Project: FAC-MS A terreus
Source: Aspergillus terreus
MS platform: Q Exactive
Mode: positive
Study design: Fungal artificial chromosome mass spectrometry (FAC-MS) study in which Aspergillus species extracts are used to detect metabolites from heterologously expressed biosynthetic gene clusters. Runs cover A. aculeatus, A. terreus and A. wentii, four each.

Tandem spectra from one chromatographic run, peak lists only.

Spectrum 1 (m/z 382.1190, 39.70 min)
Mass | rel_int
----- | -----
95.0498 | 3
105.0340 | 100
106.0373 | 4
134.0603 | 42
249.0661 | 88
250.0696 | 7
338.1287 | 4
364.1080 | 12
382.1188 | 31

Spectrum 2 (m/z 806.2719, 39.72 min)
Mass | rel_int
----- | -----
105.0340 | 67
134.0603 | 16
175.1121 | 3
249.0662 | 53
250.0701 | 3
338.1278 | 4
364.1081 | 9
382.1189 | 100
383.1219 | 8

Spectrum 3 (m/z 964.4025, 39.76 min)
Mass | rel_int
----- | -----
130.0655 | 43
170.0604 | 12
173.0963 | 13
175.1121 | 36
184.1122 | 16
196.1123 | 10
208.0762 | 15
367.1087 | 11
381.1595 | 11
391.1436 | 14
393.1602 | 13
409.1556 | 56
419.1411 | 11
421.1562 | 22
436.1406 | 13
437.1508 | 80
449.1508 | 30
449.2218 | 11
477.2187 | 17
487.2025 | 15
505.2134 | 100
506.2175 | 12

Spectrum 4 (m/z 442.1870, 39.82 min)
Mass | rel_int
----- | -----
175.1120 | 100
176.1154 | 6
203.0342 | 6
307.0967 | 15
331.1328 | 14
365.1387 | 3
393.1337 | 5

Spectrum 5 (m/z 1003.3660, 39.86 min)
Mass | rel_int
----- | -----
173.0963 | 41
182.0968 | 20
194.0605 | 20
210.0763 | 27
250.0867 | 25
252.1385 | 18
367.1075 | 41
391.1453 | 19
395.1034 | 22
407.1398 | 51
419.1401 | 22
423.1343 | 40
425.1502 | 23
434.1264 | 23
435.1346 | 100
437.1499 | 36
450.1583 | 18
452.1376 | 52
453.1450 | 53
463.1663 | 24
503.1967 | 19
521.2079 | 60

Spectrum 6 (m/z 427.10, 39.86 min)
Mass | rel_int
----- | -----
69.0707 | 4
121.0287 | 3
175.1120 | 100
176.1153 | 94
177.1186 | 9
203.0339 | 7
204.0376 | 7
235.0756 | 4
263.0706 | 4
264.0737 | 4
275.0708 | 3
276.0737 | 8
280.1049 | 3
294.0844 | 5
307.0968 | 4
308.0999 | 16
309.1018 | 3
320.1364 | 6
321.1436 | 5
332.1358 | 15
333.1385 | 4
348.1309 | 4

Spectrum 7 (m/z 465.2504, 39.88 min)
Mass | rel_int
----- | -----
69.0707 | 3
86.0972 | 21
120.0449 | 5
134.0968 | 84
135.1001 | 4
162.0916 | 5
163.0870 | 5
175.1121 | 100
191.0818 | 10
203.0343 | 6
210.0765 | 20
225.0663 | 9
275.0706 | 5
281.1292 | 3
307.0968 | 16
309.0758 | 3
331.1331 | 14

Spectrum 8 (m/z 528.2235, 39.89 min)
Mass | rel_int
----- | -----
72.0816 | 3
97.0654 | 3
105.0342 | 15
123.0808 | 3
173.0963 | 23
174.0996 | 4
175.1121 | 100
176.1154 | 9
184.1124 | 6
212.1073 | 12
230.1543 | 8
301.1915 | 3

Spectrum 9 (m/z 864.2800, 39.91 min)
Mass | rel_int
----- | -----
105.0340 | 58
134.0602 | 13
173.0963 | 5
175.1119 | 35
249.0660 | 54
338.1280 | 5
364.1080 | 9
382.1186 | 100
383.1216 | 8

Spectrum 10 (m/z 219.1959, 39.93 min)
Mass | rel_int
----- | -----
57.0708 | 37
71.0863 | 51
89.0604 | 100
107.0708 | 34

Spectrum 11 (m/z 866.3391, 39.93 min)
Mass | rel_int
----- | -----
105.0340 | 11
175.1120 | 100
176.1153 | 6
203.0341 | 7
249.0661 | 9
250.0700 | 4
307.0966 | 16
331.1326 | 20
363.1590 | 7
365.1383 | 4
366.1245 | 3
369.0975 | 5
375.1234 | 3
382.1186 | 9
383.1220 | 10
389.1388 | 4
393.1336 | 11

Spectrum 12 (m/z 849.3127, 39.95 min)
Mass | rel_int
----- | -----
175.1120 | 100
176.1153 | 7
184.0736 | 36
203.0342 | 6
249.0665 | 4
275.0710 | 5
307.0967 | 21
309.0760 | 4
331.1324 | 15
347.1277 | 3
365.1375 | 4
368.1394 | 28
369.0968 | 3
393.1337 | 5

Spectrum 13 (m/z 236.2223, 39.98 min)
Mass | rel_int
----- | -----
57.0708 | 15
71.0864 | 29
89.0605 | 100
107.0709 | 66

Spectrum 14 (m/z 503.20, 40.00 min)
Mass | rel_int
----- | -----
157.1014 | 4
175.1119 | 100
176.1152 | 82
177.1184 | 31
208.0759 | 7

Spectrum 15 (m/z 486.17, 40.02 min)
Mass | rel_int
----- | -----
116.0710 | 7
157.1014 | 3
158.0813 | 4
175.1119 | 100
176.1152 | 84
177.1183 | 32
426.3585 | 6

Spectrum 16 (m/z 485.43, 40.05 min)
Mass | rel_int
----- | -----
116.0710 | 5
157.1015 | 3
175.1121 | 100
176.1154 | 80
177.1185 | 29
426.3582 | 4
485.4323 | 8

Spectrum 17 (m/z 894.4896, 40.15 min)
Mass | rel_int
----- | -----
69.0707 | 4
175.1121 | 6
210.0764 | 100
225.0662 | 28
242.1026 | 16
375.3050 | 4
380.1033 | 4

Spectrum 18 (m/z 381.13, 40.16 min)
Mass | rel_int
----- | -----
69.0707 | 5
95.0498 | 3
105.0340 | 100
134.0603 | 37
147.0443 | 7
235.0757 | 4
249.0662 | 96
313.0707 | 10
325.0707 | 28
326.0737 | 3
338.1285 | 5
364.1079 | 12

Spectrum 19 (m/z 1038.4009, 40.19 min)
Mass | rel_int
----- | -----
134.0967 | 17
173.0964 | 15
175.1120 | 100
176.1154 | 4
371.1028 | 5
434.1271 | 4
435.1349 | 6
452.1378 | 9
453.1454 | 7
521.2075 | 5

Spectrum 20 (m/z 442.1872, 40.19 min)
Mass | rel_int
----- | -----
175.1120 | 100
176.1154 | 8
203.0341 | 5
275.0705 | 4
281.0811 | 3
307.0966 | 14
309.0758 | 4
331.1329 | 14
393.1337 | 5

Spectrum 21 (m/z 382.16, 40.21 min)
Mass | rel_int
----- | -----
95.0498 | 3
105.0340 | 100
106.0373 | 5
134.0603 | 38
147.0442 | 5
249.0661 | 82
250.0696 | 11
325.0706 | 11
326.0739 | 6
338.1288 | 4
351.1128 | 3
364.1079 | 12
382.1555 | 8

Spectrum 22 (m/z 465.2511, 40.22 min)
Mass | rel_int
----- | -----
86.0971 | 25
120.0448 | 6
134.0967 | 100
135.1000 | 4
162.0915 | 7
163.0869 | 6
191.0817 | 12
210.0764 | 3
281.1288 | 4

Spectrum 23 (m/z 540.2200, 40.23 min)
Mass | rel_int
----- | -----
69.0707 | 6
83.0499 | 4
155.0857 | 17
156.0890 | 4
158.0603 | 3
170.0603 | 3
173.0964 | 100
174.0997 | 24
184.1124 | 7
191.1069 | 5
208.0760 | 7
212.1073 | 4
371.1026 | 9
372.1059 | 5
407.1393 | 4
408.1443 | 3
419.1397 | 4
423.1347 | 3
435.1341 | 5
436.1418 | 6
437.1504 | 5
453.1423 | 3

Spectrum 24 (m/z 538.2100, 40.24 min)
Mass | rel_int
----- | -----
69.0707 | 3
83.0499 | 4
155.0857 | 18
158.0602 | 3
170.0967 | 5
173.0963 | 100
182.0967 | 3
184.1123 | 25
185.1157 | 5
208.0759 | 4
212.1072 | 18
213.1105 | 5
250.0866 | 3
371.1027 | 8
407.1396 | 4
435.1349 | 4

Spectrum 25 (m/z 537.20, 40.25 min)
Mass | rel_int
----- | -----
83.0499 | 6
130.0655 | 5
158.0603 | 4
170.0966 | 19
182.0968 | 7
184.0762 | 5
184.1124 | 100
185.1158 | 8
196.0760 | 6
196.1126 | 4
208.0760 | 9
210.0551 | 6
210.0915 | 5
212.1073 | 79
213.1107 | 7
222.0916 | 7
224.1073 | 5
226.0501 | 5
238.0869 | 4
240.1023 | 4
250.0866 | 8
266.0815 | 5

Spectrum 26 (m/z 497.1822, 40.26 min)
Mass | rel_int
----- | -----
173.0963 | 25
175.1117 | 11
184.1123 | 20
189.0910 | 19
191.1068 | 16
201.0912 | 17
212.1072 | 13
215.0704 | 100
216.0737 | 9
243.0654 | 56
255.0654 | 44
261.0760 | 34
345.1112 | 10
377.1748 | 22
387.1587 | 14
391.1177 | 12
395.1856 | 36
405.1700 | 11
415.1554 | 8
443.1497 | 8
461.1599 | 21
479.1710 | 42

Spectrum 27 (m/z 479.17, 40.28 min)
Mass | rel_int
----- | -----
97.0653 | 13
123.0807 | 12
173.0963 | 16
175.1119 | 9
184.1122 | 11
191.1068 | 12
201.0912 | 18
215.0704 | 100
243.0654 | 46
255.0654 | 38
261.0758 | 33
333.0753 | 27
345.1122 | 10
349.0706 | 10
377.1749 | 17
391.1185 | 16
395.1860 | 34
401.1021 | 9
418.1052 | 12
419.1123 | 9
461.1603 | 12
479.1708 | 21

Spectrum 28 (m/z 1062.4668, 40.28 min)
Mass | rel_int
----- | -----
170.0602 | 8
182.0968 | 7
184.1124 | 8
208.0760 | 69
234.0916 | 8
341.0930 | 7
379.1077 | 9
381.0872 | 10
391.1441 | 14
393.1239 | 15
408.1469 | 7
409.1555 | 19
419.1399 | 37
421.1555 | 12
431.1401 | 12
436.1428 | 63
437.1503 | 84
438.1542 | 13
449.1507 | 35
487.2016 | 12
505.2129 | 100
506.2168 | 15

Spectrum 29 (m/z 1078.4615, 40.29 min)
Mass | rel_int
----- | -----
184.1124 | 23
208.0762 | 47
212.1075 | 31
367.1065 | 26
371.1025 | 52
407.1399 | 42
409.1548 | 24
419.1405 | 49
423.1356 | 24
425.1500 | 22
434.1273 | 32
435.1352 | 79
436.1419 | 38
437.1502 | 59
449.1514 | 30
452.1378 | 96
453.1454 | 100
463.1663 | 28
465.1451 | 34
503.1971 | 28
505.2131 | 46
521.2083 | 70

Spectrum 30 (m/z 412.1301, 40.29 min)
Mass | rel_int
----- | -----
105.0340 | 21
146.0240 | 4
249.0662 | 100
250.0697 | 9
352.1082 | 5
380.1033 | 28
381.1070 | 6

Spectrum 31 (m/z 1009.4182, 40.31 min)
Mass | rel_int
----- | -----
170.0602 | 19
173.0968 | 12
175.1121 | 38
182.0971 | 14
184.1127 | 21
208.0761 | 94
234.0918 | 18
341.0921 | 21
379.1078 | 13
381.0870 | 30
391.1447 | 25
393.1233 | 18
408.1480 | 14
409.1556 | 27
419.1402 | 49
420.1443 | 12
431.1420 | 12
436.1429 | 81
437.1507 | 100
449.1511 | 34
487.2341 | 23
505.2135 | 67

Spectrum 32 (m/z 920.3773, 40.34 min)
Mass | rel_int
----- | -----
69.0707 | 8
175.1122 | 8
182.0967 | 8
184.1124 | 9
208.0760 | 75
234.0918 | 9
325.0708 | 25
379.1081 | 10
381.1339 | 21
391.1448 | 12
393.1241 | 15
408.1482 | 8
409.1555 | 16
419.1402 | 35
421.1563 | 10
431.1400 | 10
436.1428 | 57
437.1506 | 73
449.1507 | 33
487.2029 | 9
505.2132 | 100
506.2169 | 12

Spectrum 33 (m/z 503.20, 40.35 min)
Mass | rel_int
----- | -----
175.1121 | 29
176.1154 | 25
177.1184 | 7
180.0810 | 8
182.0968 | 36
184.1125 | 12
194.0969 | 18
196.1125 | 22
206.0970 | 11
208.0761 | 100
222.0918 | 31
224.1073 | 35
234.0918 | 41
250.0866 | 19
262.0868 | 10
406.1312 | 13
407.1395 | 16
435.1347 | 8
447.1356 | 8
448.1427 | 10
485.1867 | 8
503.1979 | 17

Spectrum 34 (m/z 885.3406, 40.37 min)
Mass | rel_int
----- | -----
69.0707 | 20
130.0655 | 10
170.0601 | 18
175.1119 | 11
182.0965 | 13
184.1124 | 16
208.0759 | 100
234.0915 | 19
341.0914 | 13
379.1073 | 13
381.0874 | 15
391.1447 | 18
393.1234 | 20
401.1289 | 12
409.1552 | 20
419.1399 | 47
421.1555 | 11
431.1397 | 13
436.1428 | 69
437.1500 | 77
449.1508 | 34
505.2130 | 56

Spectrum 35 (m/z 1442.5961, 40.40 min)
Mass | rel_int
----- | -----
170.0602 | 4
208.0759 | 42
209.0793 | 8
234.0912 | 4
379.1082 | 5
381.0880 | 4
391.1435 | 6
393.1231 | 6
409.1550 | 10
419.1398 | 19
420.1431 | 6
421.1558 | 6
431.1402 | 7
436.1426 | 32
437.1501 | 50
438.1539 | 15
449.1506 | 21
450.1544 | 8
487.2013 | 8
505.2127 | 100
506.2162 | 36
507.2183 | 4

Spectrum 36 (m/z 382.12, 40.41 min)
Mass | rel_int
----- | -----
69.0707 | 6
105.0341 | 43
121.0652 | 8
134.0603 | 16
134.0967 | 3
147.0443 | 43
148.0475 | 6
149.0236 | 8
177.0185 | 9
249.0662 | 42
269.0811 | 5
297.0760 | 3
313.0709 | 5
323.1183 | 6
325.0707 | 100
326.0742 | 41
351.1128 | 10
364.1081 | 5
382.1183 | 10

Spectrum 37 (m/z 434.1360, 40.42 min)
Mass | rel_int
----- | -----
78.0346 | 8
96.0450 | 6
97.0654 | 3
106.0293 | 100
120.0448 | 41
416.1251 | 12
434.1359 | 8

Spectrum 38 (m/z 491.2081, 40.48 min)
Mass | rel_int
----- | -----
69.0707 | 4
97.0653 | 4
173.0962 | 3
175.1119 | 100
176.1151 | 7
263.0702 | 4
279.0648 | 4
285.1121 | 4
291.0654 | 13
295.0965 | 5
307.0960 | 6
319.1324 | 6
323.0910 | 4
331.1331 | 7
347.1274 | 15

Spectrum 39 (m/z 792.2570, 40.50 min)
Mass | rel_int
----- | -----
105.0340 | 14
146.0236 | 4
249.0661 | 73
250.0693 | 4
325.0709 | 7
352.1079 | 7
380.1032 | 100
381.1063 | 9
381.1334 | 3
412.1311 | 3

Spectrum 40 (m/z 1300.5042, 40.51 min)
Mass | rel_int
----- | -----
208.0759 | 39
234.0914 | 4
325.0703 | 29
341.0917 | 4
379.1071 | 5
381.1335 | 27
382.1560 | 4
391.1443 | 6
393.1235 | 9
408.1467 | 5
409.1553 | 11
419.1398 | 18
421.1556 | 5
431.1395 | 6
436.1427 | 28
437.1503 | 50
438.1534 | 6
449.1501 | 20
450.1556 | 4
487.2028 | 7
505.2127 | 100
506.2164 | 13

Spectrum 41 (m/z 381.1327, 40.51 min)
Mass | rel_int
----- | -----
69.0707 | 4
105.0340 | 8
121.0652 | 6
134.0603 | 3
147.0442 | 32
149.0235 | 6
177.0185 | 7
249.0661 | 9
269.0811 | 4
313.0707 | 4
325.0708 | 100
326.0742 | 15
381.1334 | 8

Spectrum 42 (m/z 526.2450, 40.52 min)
Mass | rel_int
----- | -----
69.0707 | 15
173.0963 | 39
175.1120 | 100
184.1122 | 9
191.1068 | 34
203.0341 | 8
209.0794 | 8
212.1067 | 9
271.0968 | 43
285.1127 | 10
291.0654 | 11
299.0916 | 12
319.1330 | 7
329.1167 | 8
331.1326 | 10
347.1279 | 28
359.1280 | 10
375.1227 | 10
379.1548 | 8
403.1914 | 10
421.2012 | 7
438.1487 | 11

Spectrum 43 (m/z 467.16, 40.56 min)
Mass | rel_int
----- | -----
69.0707 | 18
86.0971 | 9
134.0967 | 26
135.1000 | 13
156.0446 | 22
173.0963 | 11
174.0997 | 9
175.1120 | 16
210.0764 | 100
211.0800 | 19
222.0919 | 17
225.0662 | 48
226.0697 | 13
327.1130 | 19
343.1072 | 15
355.1075 | 12
371.1029 | 85
372.1058 | 11
375.1229 | 8
379.1435 | 8
383.1027 | 10
407.1397 | 9

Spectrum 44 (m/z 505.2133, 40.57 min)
Mass | rel_int
----- | -----
69.0707 | 37
158.0603 | 13
170.0602 | 30
182.0969 | 24
184.1124 | 15
208.0760 | 100
222.0917 | 13
234.0918 | 32
262.0865 | 13
341.0916 | 24
365.1285 | 22
373.1333 | 15
381.0871 | 30
391.1447 | 30
393.1237 | 30
401.1290 | 15
409.1551 | 17
419.1400 | 68
436.1429 | 76
437.1500 | 66
449.1506 | 15
505.2129 | 20

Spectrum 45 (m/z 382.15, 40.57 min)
Mass | rel_int
----- | -----
69.0707 | 5
105.0340 | 32
121.0652 | 9
134.0603 | 12
147.0443 | 45
148.0475 | 9
149.0236 | 8
177.0186 | 10
249.0662 | 28
250.0697 | 3
269.0812 | 6
297.0764 | 3
313.0707 | 4
325.0709 | 100
326.0743 | 58
327.0767 | 6
351.1130 | 5
364.1079 | 4

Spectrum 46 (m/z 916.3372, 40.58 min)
Mass | rel_int
----- | -----
69.0708 | 24
130.0657 | 13
170.0601 | 25
182.0968 | 20
184.1126 | 20
208.0759 | 100
234.0917 | 22
341.0914 | 19
365.1276 | 15
379.1081 | 17
381.0874 | 20
391.1451 | 27
393.1236 | 21
401.1295 | 14
403.1446 | 15
409.1550 | 27
419.1403 | 58
421.1557 | 13
436.1428 | 84
437.1500 | 92
449.1508 | 45
505.2129 | 58

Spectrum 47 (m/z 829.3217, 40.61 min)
Mass | rel_int
----- | -----
69.0708 | 9
120.0448 | 5
147.0443 | 10
149.0237 | 7
173.0963 | 5
177.0183 | 6
295.1336 | 3
321.0763 | 19
325.0707 | 100
326.0737 | 11
333.0753 | 37
363.1220 | 16
375.1233 | 42
376.1268 | 3
381.1334 | 38
389.1387 | 23
393.1339 | 9
431.1867 | 28
432.1894 | 3

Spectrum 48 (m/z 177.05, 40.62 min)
Mass | rel_int
----- | -----
59.0501 | 71
107.0861 | 4
121.1016 | 6
149.0236 | 100
150.0269 | 4

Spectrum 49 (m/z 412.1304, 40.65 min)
Mass | rel_int
----- | -----
105.0341 | 13
146.0239 | 3
249.0662 | 100
250.0697 | 9
352.1081 | 6
380.1033 | 28
381.1066 | 4

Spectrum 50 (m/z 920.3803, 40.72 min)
Mass | rel_int
----- | -----
69.0707 | 11
170.0601 | 10
184.1121 | 16
208.0759 | 70
325.0700 | 31
367.1071 | 12
379.1072 | 10
381.1330 | 23
391.1436 | 13
393.1237 | 18
409.1551 | 23
413.1129 | 14
419.1400 | 42
436.1428 | 57
437.1503 | 100
438.1546 | 13
449.1501 | 36
451.1657 | 27
452.1700 | 11
487.2025 | 14
505.2127 | 99
506.2165 | 19

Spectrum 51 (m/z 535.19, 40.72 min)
Mass | rel_int
----- | -----
83.0499 | 94
97.0654 | 54
99.0446 | 41
130.0654 | 39
168.0816 | 48
170.0966 | 85
181.0888 | 47
182.0968 | 75
184.0759 | 98
194.0605 | 53
196.0761 | 47
198.0916 | 42
210.0553 | 96
210.0919 | 70
212.1074 | 44
222.0917 | 66
234.0918 | 45
250.0867 | 100
299.0615 | 49
403.1455 | 44
419.1392 | 47
431.1395 | 42

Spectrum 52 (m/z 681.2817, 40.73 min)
Mass | rel_int
----- | -----
69.0707 | 12
105.0340 | 6
130.0654 | 22
142.0654 | 3
147.0441 | 10
149.0235 | 3
160.0756 | 5
184.1124 | 13
191.1067 | 4
198.1280 | 84
199.1311 | 7
201.0661 | 4
233.0917 | 3
245.0923 | 13
249.0660 | 6
284.1515 | 5
325.0706 | 100
326.0738 | 10
381.1333 | 28
382.1173 | 9

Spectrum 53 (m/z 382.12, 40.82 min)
Mass | rel_int
----- | -----
69.0707 | 5
105.0340 | 61
121.0652 | 8
134.0603 | 25
147.0443 | 41
148.0475 | 6
149.0236 | 9
177.0185 | 8
249.0662 | 50
250.0698 | 5
269.0810 | 5
279.0654 | 4
313.0708 | 5
325.0706 | 100
326.0741 | 39
364.1080 | 6
382.1179 | 18

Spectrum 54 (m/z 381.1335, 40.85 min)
Mass | rel_int
----- | -----
69.0707 | 4
105.0340 | 21
121.0652 | 6
134.0603 | 8
147.0443 | 32
149.0236 | 6
177.0185 | 7
249.0662 | 21
269.0812 | 5
313.0707 | 4
325.0707 | 100
326.0741 | 12
381.1335 | 7

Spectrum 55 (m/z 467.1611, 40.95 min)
Mass | rel_int
----- | -----
69.0707 | 18
158.0603 | 4
175.1121 | 27
184.1125 | 5
196.1125 | 6
210.0764 | 100
211.0799 | 23
224.1075 | 5
225.0662 | 53
226.0698 | 13
327.1126 | 17
333.0756 | 6
343.1077 | 12
353.1643 | 3
355.1075 | 13
371.1028 | 70
372.1066 | 12
375.1230 | 11
376.1266 | 4
383.1032 | 7
389.1391 | 4
431.1869 | 4

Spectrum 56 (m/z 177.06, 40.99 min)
Mass | rel_int
----- | -----
59.0500 | 75
107.0861 | 3
121.1016 | 7
149.0236 | 100
150.0269 | 5

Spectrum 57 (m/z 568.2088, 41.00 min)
Mass | rel_int
----- | -----
69.0707 | 10
72.0815 | 13
83.0499 | 9
123.0809 | 8
175.1117 | 18
184.1122 | 37
212.1070 | 13
222.0915 | 8
262.0867 | 8
270.1854 | 13
341.2223 | 11
407.1393 | 7
419.1398 | 14
434.1273 | 25
435.1346 | 100
436.1397 | 39
447.1345 | 16
448.1417 | 25
487.2023 | 32
503.1973 | 98
504.2033 | 61
505.2083 | 11

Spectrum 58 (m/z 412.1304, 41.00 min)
Mass | rel_int
----- | -----
105.0341 | 26
153.0662 | 3
249.0662 | 100
250.0696 | 8
352.1081 | 7
380.1033 | 30
381.1069 | 4

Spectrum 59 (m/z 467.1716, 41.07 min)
Mass | rel_int
----- | -----
69.0707 | 9
175.1119 | 100
176.1153 | 7
184.1121 | 6
203.0341 | 7
210.0763 | 99
211.0798 | 19
225.0660 | 47
226.0695 | 15
240.1747 | 5
263.0698 | 5
281.0806 | 5
291.0652 | 6
307.0965 | 7
309.0753 | 5
327.1128 | 7
331.1328 | 11
349.1069 | 6
353.1647 | 5
355.1076 | 6
371.1027 | 33
372.1068 | 6

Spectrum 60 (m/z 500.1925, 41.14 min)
Mass | rel_int
----- | -----
60.0453 | 3
121.0653 | 4
173.0963 | 15
175.1120 | 100
176.1153 | 8
184.1122 | 5
186.0553 | 4
191.1069 | 16
216.1600 | 4
247.0759 | 5
263.0706 | 10
279.1016 | 4
291.0655 | 9
295.0968 | 5
323.0914 | 5
339.0880 | 3
351.0864 | 3
365.1020 | 12
367.0814 | 6
389.1383 | 4
427.1036 | 7

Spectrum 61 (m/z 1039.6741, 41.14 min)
Mass | rel_int
----- | -----
86.0971 | 8
104.1075 | 76
184.0736 | 100
502.3300 | 12
520.3405 | 19

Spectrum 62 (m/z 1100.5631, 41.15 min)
Mass | rel_int
----- | -----
86.0971 | 9
104.1075 | 66
184.0736 | 100
502.3297 | 11
520.3406 | 12

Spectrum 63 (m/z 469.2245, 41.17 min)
Mass | rel_int
----- | -----
69.0707 | 14
130.0654 | 100
131.0687 | 5
172.0759 | 23
175.1122 | 5
198.1280 | 55
199.1315 | 5
230.0929 | 3
240.1384 | 5
242.0926 | 8
359.1502 | 13
371.1505 | 4
401.1614 | 18
402.1650 | 3
